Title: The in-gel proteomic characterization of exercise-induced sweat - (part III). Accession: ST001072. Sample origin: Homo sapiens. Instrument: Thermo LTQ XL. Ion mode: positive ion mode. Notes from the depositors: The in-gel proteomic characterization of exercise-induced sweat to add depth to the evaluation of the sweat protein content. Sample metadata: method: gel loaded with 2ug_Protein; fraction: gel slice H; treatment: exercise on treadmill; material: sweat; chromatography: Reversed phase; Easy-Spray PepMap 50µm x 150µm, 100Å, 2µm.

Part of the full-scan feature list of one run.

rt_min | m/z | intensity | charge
37.70 | 800.908 | 1.1e4 | -
37.70 | 1429.279 | 1.0e4 | -
37.85 | 798.885 | 2.9e4 | -
37.85 | 1150.587 | 2.3e4 | -
37.85 | 1009.543 | 2.1e4 | -
37.85 | 724.792 | 1.8e4 | -
37.85 | 1194.563 | 1.1e4 | -
38.12 | 967.060 | 2.3e4 | -
38.12 | 958.256 | 2.1e4 | -
38.12 | 459.131 | 1.6e4 | -
38.25 | 965.855 | 3.1e4 | -
38.25 | 967.459 | 1.7e4 | -
38.25 | 1174.609 | 1.4e4 | -
38.25 | 955.454 | 1.0e4 | -
38.39 | 902.932 | 3.1e4 | -
38.39 | 958.655 | 2.9e4 | -
38.39 | 1094.489 | 2.5e4 | -
38.39 | 1206.073 | 2.2e4 | -
38.39 | 984.666 | 1.9e4 | -
38.39 | 504.106 | 9.5e3 | -
38.52 | 1009.533 | 2.7e4 | -
38.52 | 985.268 | 2.4e4 | -
38.52 | 1017.042 | 2.3e4 | -
38.52 | 955.653 | 2.3e4 | -
38.52 | 451.087 | 1.9e4 | -
38.52 | 967.262 | 1.8e4 | -
38.52 | 959.255 | 1.4e4 | -
38.52 | 724.991 | 1.4e4 | -
38.52 | 389.181 | 1.3e4 | -
38.65 | 958.456 | 3.2e4 | -
38.65 | 970.857 | 3.1e4 | -
38.65 | 1604.835 | 3.1e4 | -
38.65 | 958.856 | 3.0e4 | -
38.65 | 986.004 | 2.9e4 | -
38.65 | 816.406 | 2.8e4 | -
38.65 | 971.258 | 2.3e4 | -
38.65 | 773.417 | 2.0e4 | -
38.65 | 959.055 | 1.8e4 | -
38.65 | 705.374 | 1.3e4 | -
38.93 | 1000.473 | 2.4e4 | 2
